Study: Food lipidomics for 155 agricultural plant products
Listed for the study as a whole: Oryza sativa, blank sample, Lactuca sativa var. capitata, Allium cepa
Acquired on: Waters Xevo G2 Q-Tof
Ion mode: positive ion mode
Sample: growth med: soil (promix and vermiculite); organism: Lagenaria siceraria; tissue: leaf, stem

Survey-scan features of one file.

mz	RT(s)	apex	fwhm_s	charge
1048.9161	553	5.0e2	3	1
894.5377	553	4.7e2	8	-
695.4656	553	3.8e2	4	-
780.5605	553	3.1e2	5	-
537.4400	554	8.1e2	6	-
114.0931	554	5.2e2	4	-
810.7627	554	5.0e2	3	-
392.2880	554	3.8e2	3	-
853.7866	554	3.6e2	2	-
756.5671	554	8.5e2	5	-
188.9543	554	5.4e2	3	-
890.8115	554	4.4e2	5	-
1008.8879	554	3.9e2	3	-
279.1625	554	3.7e2	5	-
1291.4035	554	3.4e2	4	-
997.8287	554	3.3e2	6	-
689.4734	555	6.6e2	3	-
998.9823	555	4.7e2	3	-
671.4696	555	4.2e2	2	-
872.6010	555	3.6e2	3	-
1084.7425	555	3.5e2	10	-
872.5589	556	7.5e2	6	-
782.5743	556	5.1e2	3	-
747.6097	556	1.5e3	8	1
139.1178	556	7.5e2	5	-
1062.8839	556	7.2e2	7	1
998.8057	556	6.8e2	8	-
1109.9339	556	5.3e2	7	1
129.1001	556	5.1e2	3	-
1072.8893	556	4.0e2	8	-
1123.9517	556	3.2e2	6	-
409.3762	557	4.8e2	7	-
979.8521	557	4.3e2	4	-
1083.7259	558	9.4e2	9	-
171.1487	558	5.6e2	10	-
782.5601	558	4.6e2	6	1
1021.8786	558	1.4e3	6	-
893.5257	558	8.3e2	4	-
1081.7121	559	9.2e2	9	-
879.8249	559	9.1e2	3	-
171.1469	559	5.2e2	7	-
1122.9516	559	4.2e2	7	1
1036.8783	559	9.4e2	3	-
831.7199	560	1.4e3	8	-
878.8032	560	1.1e3	7	-
830.7148	560	9.6e2	6	-
716.5131	560	5.0e2	6	-
139.1264	560	4.5e2	3	-
905.8744	560	3.5e2	4	-
1108.9147	560	7.8e2	5	1
1006.8698	560	6.4e2	9	-
920.8665	560	3.2e2	3	-
688.4879	561	1.3e3	12	-
1084.7201	561	7.1e2	10	-
207.1647	561	3.4e2	3	-
392.2826	561	4.9e2	6	-
710.4767	562	4.4e2	4	-
996.8997	562	3.8e2	6	-
695.4592	562	3.4e2	5	-
830.7322	563	9.1e2	7	-
880.8050	563	5.8e2	4	-
736.7057	563	4.1e2	2	-
546.5093	563	7.1e2	1	-
151.1206	563	5.2e2	3	-
893.5431	564	1.0e3	7	1
125.1064	564	4.6e2	4	-
713.4967	564	4.4e2	4	-
170.1522	564	4.1e2	2	-
155.1165	564	7.7e2	5	-
878.8213	564	7.7e2	3	-
946.8752	564	7.6e2	1	-
758.5631	564	7.0e2	11	-
677.6246	564	5.6e2	5	-
536.4498	564	5.1e2	3	-
139.1231	564	4.7e2	10	-
279.1586	564	4.6e2	4	-
909.7883	564	3.2e2	1	-
562.5412	565	5.6e2	3	-
693.4443	565	5.4e2	2	-
129.1037	565	4.7e2	3	-
832.7074	565	4.7e2	3	-
780.5664	565	4.4e2	2	-
995.8651	565	4.1e2	2	-
720.6627	565	3.8e2	3	-
410.3833	565	3.4e2	4	-
695.6765	565	4.3e2	2	-
872.6061	565	3.7e2	3	-
904.8585	565	1.5e3	2	-
1033.8792	565	7.8e2	2	-
878.8057	565	6.6e2	3	-
689.4997	565	6.5e2	8	-
142.1228	565	4.2e2	5	-
691.5019	565	3.4e2	5	-
860.7971	565	9.4e2	2	-
714.4985	565	6.2e2	8	-
859.7984	565	5.7e2	4	-
726.6952	565	5.5e2	2	-
907.8376	565	4.2e2	2	1
694.6528	566	1.5e3	6	-
546.5154	566	7.2e2	2	-
397.3797	566	7.2e2	2	1
846.8020	566	5.1e2	2	-
756.5547	566	4.6e2	3	-
301.2179	566	3.7e2	3	-
624.6623	566	1.2e3	3	-
188.9574	566	1.1e3	9	-
607.6419	566	5.0e2	5	-
894.5653	566	4.1e2	3	-
112.1141	566	3.5e2	2	-
257.2489	566	7.5e2	6	1
931.8479	566	4.9e2	2	-
167.0343	566	4.1e2	3	-
846.8134	566	3.6e2	3	-
118.0860	566	3.3e2	1	-
257.2451	566	8.7e2	2	1
625.6743	566	6.7e2	3	-
861.8184	566	5.7e2	4	-
946.8519	566	5.1e2	2	-
945.8491	566	4.9e2	3	-
608.6527	567	7.8e2	1	-
183.1515	567	5.3e2	3	-
392.2888	567	4.8e2	3	-
895.5240	567	4.2e2	2	-
931.8210	567	4.0e2	2	-
129.0682	567	3.9e2	2	-
871.5744	567	1.5e3	9	-
819.7942	567	1.3e3	2	-
906.8440	567	7.1e2	4	-
695.6526	567	5.6e2	2	-
624.6679	567	1.5e3	2	-
149.0248	567	9.7e2	2	-
893.5437	567	6.8e2	4	-
114.0928	567	6.3e2	5	-
301.2113	567	5.9e2	1	-
945.8722	567	4.6e2	3	-
562.5259	567	3.4e2	2	-
409.3812	568	1.1e3	8	-
125.1084	568	5.8e2	16	-
129.1021	568	6.5e2	3	-
1034.9035	568	4.0e2	3	-
207.1624	568	3.5e2	2	-
693.4640	568	3.1e2	3	-
190.9572	568	8.0e2	9	-
867.8161	568	5.1e2	2	-
994.8892	568	3.7e2	2	-
832.7882	568	3.6e2	3	-
691.5139	569	5.0e2	3	-
993.8434	569	1.2e3	2	-
872.5802	569	1.1e3	3	-
625.6555	569	7.8e2	2	-
171.1477	569	6.9e2	3	-
946.8736	569	6.7e2	3	-
712.4891	569	6.0e2	2	1
689.4940	569	5.1e2	3	-
838.7966	569	3.9e2	3	-
151.1230	569	5.7e2	6	-
830.7852	569	1.3e3	3	-
427.3740	569	6.1e2	3	-
450.3557	569	4.9e2	3	-
831.7715	570	1.3e3	5	-
688.4922	570	1.2e3	7	-
662.6833	570	1.0e3	4	-
933.8583	570	3.7e2	2	-
694.6530	570	3.5e2	2	-
894.5414	570	5.7e2	4	-
188.9592	570	8.1e2	4	-
819.7872	570	7.1e2	1	-
207.1579	570	4.9e2	1	-
981.8770	570	3.4e2	2	-
142.1244	570	6.3e2	2	-
663.6884	570	5.7e2	1	-
537.4391	571	5.7e2	3	-
712.4790	571	4.8e2	2	-
873.5767	571	3.6e2	5	-
716.5183	571	3.5e2	3	-
369.3625	571	3.2e2	2	-
149.0250	571	8.4e2	4	-
980.8769	571	7.7e2	2	-
114.0906	571	7.5e2	5	-
279.1560	571	6.3e2	2	-
207.1623	571	3.3e2	2	-
992.8473	571	1.1e3	4	-
712.5085	571	3.7e2	2	-
998.9034	571	5.3e2	6	-
832.7785	571	5.3e2	3	-
866.8040	571	4.3e2	2	-
1033.9067	571	4.0e2	2	1
895.5433	571	3.4e2	2	-
859.8199	572	1.0e3	2	-
190.9597	572	8.0e2	4	-
992.8336	572	7.7e2	2	-
777.7689	572	6.4e2	4	-
693.4391	572	5.3e2	1	-
980.8569	572	4.5e2	1	1
823.7370	572	3.4e2	5	-
427.3747	573	3.7e2	2	-
872.5744	573	1.1e3	9	-
690.5092	573	1.0e3	4	1
818.7795	573	6.3e2	2	-
338.3394	573	5.8e2	2	-
